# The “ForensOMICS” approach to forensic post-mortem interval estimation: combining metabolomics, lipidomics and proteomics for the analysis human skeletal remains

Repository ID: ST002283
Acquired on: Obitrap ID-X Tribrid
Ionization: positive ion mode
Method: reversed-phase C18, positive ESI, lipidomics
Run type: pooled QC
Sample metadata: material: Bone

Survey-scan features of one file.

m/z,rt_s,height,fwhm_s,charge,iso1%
620.632,612,8.4e5,5,-,-
538.011,612,7.8e5,16,-,-
651.790,612,5.6e5,10,-,-
923.728,612,5.4e5,8,-,-
946.806,613,1.6e6,11,1,62
554.393,613,9.7e5,12,-,-
964.789,613,6.4e5,8,1,87
897.713,613,7.8e5,3,-,-
850.748,613,7.5e5,12,-,-
866.691,613,6.9e5,11,-,-
754.475,613,5.4e5,14,-,-
506.393,614,5.8e5,18,-,-
563.737,615,1.5e6,14,-,-
627.102,615,8.0e5,10,-,-
567.361,615,7.7e5,22,-,-
514.391,615,6.9e5,9,-,-
478.975,615,6.7e5,7,-,-
519.711,615,6.5e5,12,-,-
613.095,615,6.0e5,6,-,-
369.352,615,5.1e5,3,-,-
1008.305,615,1.2e6,4,1,96
523.336,615,6.9e5,17,-,-
577.366,615,5.7e5,12,-,-
985.823,616,8.0e5,14,-,-
508.660,616,6.6e5,7,-,-
496.385,616,6.3e5,45,-,-
884.779,616,6.1e5,11,-,-
926.798,616,6.0e5,11,-,-
918.772,616,1.9e6,9,-,-
876.764,616,1.4e6,15,-,-
978.832,616,5.9e5,10,-,-
596.712,616,5.3e5,13,-,-
695.147,616,5.2e5,9,-,-
865.688,617,1.2e6,15,-,-
917.718,617,1.0e6,12,-,-
859.699,617,9.0e5,8,-,-
525.043,617,5.1e5,10,-,-
870.724,617,2.1e6,20,-,-
552.686,617,7.1e5,14,-,-
583.744,617,6.0e5,14,-,-
953.819,617,5.3e5,6,-,-
562.534,618,8.4e5,6,-,-
647.459,618,1.2e6,18,-,-
563.538,618,5.4e5,3,-,-
419.316,618,5.3e5,43,-,-
902.779,619,1.4e6,16,-,-
664.459,619,5.6e5,85,-,-
891.703,620,1.5e6,12,1,53
877.767,621,8.7e5,16,-,-
950.724,621,5.5e5,22,-,-
927.704,622,1.1e6,10,-,-
771.552,622,6.4e5,13,-,-
550.920,622,5.5e5,5,-,-
903.783,622,8.6e5,11,-,-
572.933,622,5.3e5,9,-,-
841.522,623,6.4e5,24,2,94
938.830,623,5.1e5,16,-,-
1010.855,623,8.8e5,15,1,64
726.639,624,9.2e5,6,1,53
680.597,624,6.9e5,4,-,-
918.722,624,5.5e5,7,-,-
553.020,624,5.0e5,9,-,-
698.608,625,1.2e6,5,-,-
684.613,625,1.2e6,5,1,61
966.811,625,9.1e5,19,-,-
986.835,625,8.6e5,29,1,53
928.707,625,6.3e5,11,-,-
903.129,625,5.9e5,8,-,-
838.747,626,2.0e6,18,1,57
994.862,626,1.2e6,11,-,-
793.064,626,1.2e6,22,-,-
867.779,626,8.7e5,12,-,-
676.660,626,7.2e5,5,-,-
677.662,626,6.3e5,3,-,-
950.724,626,5.3e5,23,-,-
894.803,626,9.9e5,9,-,-
953.720,626,7.9e5,11,1,60
681.140,626,5.6e5,12,-,-
732.461,626,5.6e5,8,-,-
710.631,628,1.9e6,4,-,-
974.835,628,1.2e6,7,1,63
983.808,628,8.1e5,21,-,-
666.466,628,6.5e5,47,-,-
621.894,628,6.0e5,17,-,-
968.666,628,6.0e5,22,-,-
671.576,628,5.5e5,5,-,-
744.653,628,1.8e6,5,1,55
738.656,628,8.6e5,10,-,-
712.681,628,7.4e5,4,-,-
989.856,628,6.4e5,15,-,-
680.806,628,5.5e5,5,-,-
452.358,628,5.4e5,20,-,-
863.536,628,5.3e5,18,-,-
840.727,629,1.5e6,4,1,54
363.311,630,6.6e5,57,-,-
771.552,630,5.4e5,5,-,-
1008.739,630,2.3e6,11,-,-
370.356,630,1.9e6,7,-,-
1140.818,630,1.8e6,20,-,-
830.731,630,1.4e6,8,-,-
946.152,630,1.3e6,8,-,-
872.771,630,1.1e6,5,1,84
797.497,630,1.1e6,20,-,-
868.757,630,1.0e6,9,1,41
995.866,630,1.0e6,11,-,-
967.664,630,9.7e5,7,-,-
874.748,630,8.4e5,18,-,-
909.622,630,8.1e5,7,1,51
1170.855,630,7.7e5,16,-,-
946.653,630,7.3e5,34,-,-
729.592,630,7.2e5,13,-,-
596.712,630,6.6e5,10,-,-
568.478,630,5.2e5,35,-,-
818.647,630,5.0e5,5,-,-
895.779,631,1.4e6,9,1,40
1185.847,631,1.1e6,8,-,-
682.613,631,1.0e6,5,1,42
867.747,631,9.6e5,6,-,-
649.583,631,6.6e5,6,-,-
1098.797,631,6.1e5,12,-,-
1142.823,631,5.9e5,8,-,-
989.675,631,5.7e5,12,-,-
858.753,631,5.4e5,7,-,-
931.635,631,5.4e5,17,-,-
866.738,631,8.8e5,5,-,-
664.603,632,1.9e6,6,1,58
727.623,632,7.3e5,4,-,-
864.038,632,5.4e5,12,-,-
764.674,632,1.5e6,9,1,58
810.718,632,7.9e5,5,-,-
611.388,632,7.9e5,8,-,-
845.722,633,9.6e5,14,1,58
504.368,633,6.7e5,4,-,-
823.075,633,5.5e5,22,-,-
578.747,634,5.0e5,9,-,-
948.821,635,1.7e6,20,-,-
1083.323,635,9.4e5,5,1,91
1082.322,635,8.2e5,5,-,-
645.496,635,5.1e5,12,-,-
920.788,635,1.9e6,8,1,83
790.690,635,1.2e6,6,1,49
622.773,635,5.2e5,8,-,-
949.825,636,1.0e6,22,-,-
925.746,636,6.4e5,7,-,-
867.703,637,1.3e6,17,1,62
873.744,637,8.8e5,4,-,-
968.824,637,8.5e5,28,-,-
967.812,637,6.4e5,16,-,-
788.676,638,1.5e6,8,1,71
664.660,638,1.1e6,5,1,53
685.557,638,9.2e5,9,-,-
816.706,638,7.5e5,8,1,46
845.088,638,6.1e5,3,-,-
652.660,640,1.1e6,5,1,48
539.049,640,1.3e6,6,-,-
651.121,640,1.2e6,3,-,-
878.779,640,8.9e5,17,-,-
815.695,641,7.0e5,9,-,-
583.745,642,6.6e5,11,-,-
950.836,643,8.6e5,20,-,-
814.691,643,1.3e6,8,-,-
887.730,643,1.0e6,8,-,-
965.849,643,1.0e6,14,-,-
939.830,643,8.7e5,9,-,-
929.719,643,7.6e5,11,1,54
912.809,643,7.5e5,13,-,-
879.783,643,6.7e5,18,-,-
905.799,644,8.2e5,19,-,-
700.624,644,5.3e5,4,-,-
970.839,646,7.9e5,20,1,64
902.779,646,5.5e5,24,1,58
904.795,646,1.4e6,15,-,-
724.645,646,7.9e5,4,-,-
750.660,646,7.3e5,7,-,-
876.764,646,7.1e5,12,-,-
626.063,646,5.3e5,9,-,-
840.706,646,5.2e5,4,-,-
863.536,648,6.1e5,15,-,-
941.768,649,1.2e6,13,-,-
854.743,649,5.5e5,5,-,-
976.851,650,8.4e5,17,-,-
969.828,650,8.2e5,13,-,-
798.501,650,5.6e5,8,-,-
771.552,650,4.9e5,4,-,-
965.778,651,7.0e5,10,1,60
955.735,651,6.4e5,15,-,-
868.758,651,5.7e5,4,-,-
1156.342,652,1.1e6,4,1,93
514.391,652,6.1e5,35,-,-
369.352,653,9.0e5,6,-,-
689.584,653,6.9e5,6,-,-
977.855,653,5.4e5,13,-,-
988.852,653,1.6e6,12,1,55
712.659,653,1.5e6,4,1,53
649.591,653,8.0e5,6,-,-
930.811,653,6.5e5,14,-,-
949.853,653,5.6e5,9,-,-
645.496,653,5.6e5,17,-,-
601.519,653,5.4e5,5,-,-
745.586,653,5.0e5,35,-,-
867.783,654,1.3e6,15,-,-
523.336,654,8.9e5,8,-,-
857.758,654,2.0e6,12,1,55
899.760,655,1.2e6,18,-,-
598.419,655,7.7e5,10,-,-
705.513,655,6.9e5,23,-,-
710.644,655,8.4e5,7,1,59
948.848,656,2.2e6,11,-,-
712.645,657,2.2e6,6,1,58
740.671,658,1.8e6,7,1,39
537.676,658,1.1e6,20,-,-
897.794,658,1.0e6,6,-,-
744.619,658,6.6e5,7,-,-
922.807,659,1.9e6,6,1,82
894.772,659,1.8e6,3,1,58
743.615,659,1.5e6,7,-,-
873.713,659,8.0e5,4,1,53
972.856,659,7.2e5,16,-,-
899.727,659,6.9e5,3,-,-
678.675,660,7.9e5,5,1,59
651.790,660,8.2e5,4,-,-
519.042,661,1.6e6,7,-,-
558.416,661,1.1e6,25,2,43
769.631,661,2.3e6,7,1,56
838.748,661,1.3e6,6,1,60
906.810,661,7.0e5,7,1,63
869.719,662,2.1e6,6,1,61
727.526,662,5.5e5,33,-,-
750.639,662,5.1e5,4,-,-
493.985,664,7.0e5,10,-,-
821.662,666,2.2e6,9,1,54
910.805,668,1.8e6,10,1,68
965.856,669,1.5e6,11,-,-
539.384,669,1.2e6,32,-,-
607.763,669,1.2e6,6,-,-
469.863,669,5.3e5,25,-,-
900.771,669,5.0e5,16,-,-
871.756,669,1.7e6,10,1,34
549.062,669,1.4e6,31,-,-
510.367,669,5.9e5,9,-,-
484.381,669,5.7e5,16,-,-
523.670,669,5.7e5,11,-,-
847.677,671,1.4e6,9,1,59
695.481,671,5.8e5,4,-,-
966.859,671,6.8e5,9,-,-
568.400,672,1.5e6,29,-,-
367.337,672,8.8e5,6,-,-
941.777,672,1.6e6,11,1,44
536.404,672,1.0e6,5,-,-
752.676,672,8.5e5,6,-,-
873.693,673,1.2e6,8,1,64
778.691,674,1.6e6,6,1,55
806.721,674,1.2e6,6,1,55
665.797,674,8.9e5,27,-,-
596.713,674,7.8e5,5,-,-
508.995,674,6.6e5,9,-,-
656.453,674,6.2e5,22,-,-
932.826,674,6.0e5,26,1,84
622.773,674,6.0e5,14,-,-
567.695,674,5.9e5,11,-,-
553.020,674,5.6e5,18,-,-
776.572,674,5.4e5,65,-,-
885.549,674,5.4e5,5,-,-
753.679,674,5.3e5,5,-,-
666.423,674,5.1e5,7,-,-
776.487,674,5.0e5,12,-,-
607.429,675,1.8e6,73,-,-
710.644,675,1.5e6,5,1,52
878.780,675,6.2e5,7,1,58
892.834,675,5.0e5,6,-,-
899.709,676,1.8e6,6,1,63
804.707,676,1.4e6,7,1,55
864.801,676,1.4e6,5,1,72
682.613,676,7.5e5,5,1,68
838.785,676,5.2e5,4,-,-
948.855,677,1.4e6,22,-,-
832.737,677,8.4e5,8,1,61
926.785,677,7.3e5,13,-,-
550.920,677,5.3e5,29,-,-
509.699,678,1.1e6,27,-,-
950.798,680,6.3e5,13,1,88
858.752,681,5.0e5,11,-,-
925.783,682,1.3e6,16,-,-
948.789,682,8.3e5,14,1,66
550.419,682,1.5e6,46,-,-
642.112,682,8.5e5,3,-,-
830.721,682,8.4e5,9,-,-
949.861,683,8.5e5,13,1,37
510.033,684,9.6e5,22,-,-
829.706,685,6.6e5,4,-,-
683.500,685,5.7e5,30,-,-
519.377,685,1.4e6,33,-,-
569.069,685,7.8e5,7,-,-
478.975,686,7.8e5,6,-,-
856.738,686,7.1e5,8,-,-
880.717,686,5.8e5,3,-,-
745.632,686,9.5e5,4,1,58
538.345,688,5.7e5,4,-,-
866.780,689,1.8e6,6,1,62
920.769,689,1.8e6,7,-,-
568.735,689,1.2e6,10,-,-
638.973,689,1.2e6,28,-,-
580.429,690,1.6e6,78,-,-
924.771,690,1.3e6,8,-,-
582.037,690,9.7e5,10,-,-
554.393,690,9.5e5,65,-,-
577.366,690,6.5e5,43,-,-
864.038,690,5.5e5,31,-,-
629.468,690,5.5e5,27,-,-
860.768,691,1.1e6,6,1,50
815.579,691,5.1e5,8,-,-
921.772,691,1.3e6,8,-,-
627.102,691,1.1e6,9,-,-
754.475,691,6.5e5,16,-,-
925.141,691,5.3e5,6,-,-
839.651,692,7.9e5,7,1,51
886.783,694,8.8e5,5,-,-
865.667,694,7.7e5,6,1,68
552.352,695,1.0e6,21,-,-
596.712,695,7.1e5,28,-,-
464.300,695,5.1e5,36,-,-
877.716,696,1.7e6,10,1,26
892.686,696,5.8e5,11,-,-
712.660,696,5.0e5,3,-,-
901.795,696,1.0e6,9,-,-
804.779,696,8.6e5,4,1,72
611.388,696,6.0e5,17,-,-
639.474,697,5.6e5,3,-,-
913.803,697,5.0e5,9,-,-
495.358,698,5.7e5,6,-,-
479.310,698,5.2e5,7,-,-
917.697,699,9.4e5,8,1,68
891.682,699,8.8e5,10,-,-
641.777,699,7.3e5,4,-,-
626.063,699,5.2e5,18,-,-
938.815,700,7.8e5,4,1,59
754.691,700,5.9e5,6,-,-
910.625,700,5.4e5,12,-,-
793.565,701,5.6e5,25,-,-
495.024,701,5.1e5,3,-,-
946.785,702,1.2e6,6,1,73
948.797,702,1.0e6,6,1,56
597.751,702,1.0e6,35,-,-
461.364,703,5.7e5,22,-,-
627.436,703,9.2e5,14,-,-
636.446,704,1.4e6,13,-,-
666.131,704,9.3e5,17,3,74
683.972,704,6.5e5,8,-,-
602.944,704,6.0e5,19,-,-
771.552,704,6.0e5,7,-,-
885.548,704,5.9e5,11,-,-
811.678,704,1.2e6,6,1,69
680.806,704,6.7e5,12,-,-
525.043,704,6.4e5,12,-,-
469.863,704,6.2e5,8,-,-
622.105,705,1.9e6,16,-,-
491.876,705,1.2e6,19,-,-
537.677,705,1.1e6,15,-,-
646.970,705,1.1e6,17,-,-
506.393,705,8.9e5,8,-,-
624.957,705,7.3e5,17,-,-
572.933,705,6.1e5,10,-,-
608.098,705,6.0e5,16,-,-
552.483,705,5.6e5,9,-,-
655.413,705,5.0e5,6,-,-
700.627,706,1.9e6,15,-,-
837.693,706,1.9e6,6,1,55
513.889,706,1.8e6,83,-,-
539.050,706,1.7e6,13,-,-
578.413,706,1.2e6,16,-,-
508.326,706,9.9e5,21,-,-
608.385,706,5.6e5,8,-,-
570.421,706,5.1e5,17,-,-
408.369,706,5.0e5,24,-,-
612.761,706,1.1e6,10,3,67
504.367,707,7.9e5,12,-,-
594.946,707,8.7e5,55,-,-
491.374,708,2.1e6,21,-,-
483.377,708,1.9e6,82,-,-
621.770,708,1.7e6,17,-,-
549.062,708,1.2e6,15,-,-
540.447,708,1.1e6,17,-,-
708.511,708,9.9e5,11,1,44
493.651,708,8.5e5,34,-,-
596.378,708,7.3e5,9,-,-
564.072,708,5.2e5,4,-,-
863.709,708,2.0e6,7,1,49
705.582,708,7.5e5,11,1,62
912.800,709,2.1e6,6,1,46
728.658,709,1.3e6,12,1,54
701.630,709,8.5e5,17,-,-
567.362,709,8.2e5,22,-,-
504.702,709,7.7e5,6,-,-
906.698,709,6.6e5,15,-,-
671.463,709,6.0e5,15,-,-
618.597,709,5.4e5,5,-,-
695.147,709,5.1e5,14,-,-
773.617,710,1.0e6,11,-,-
538.011,710,9.0e5,15,-,-
889.724,710,9.1e5,6,1,72
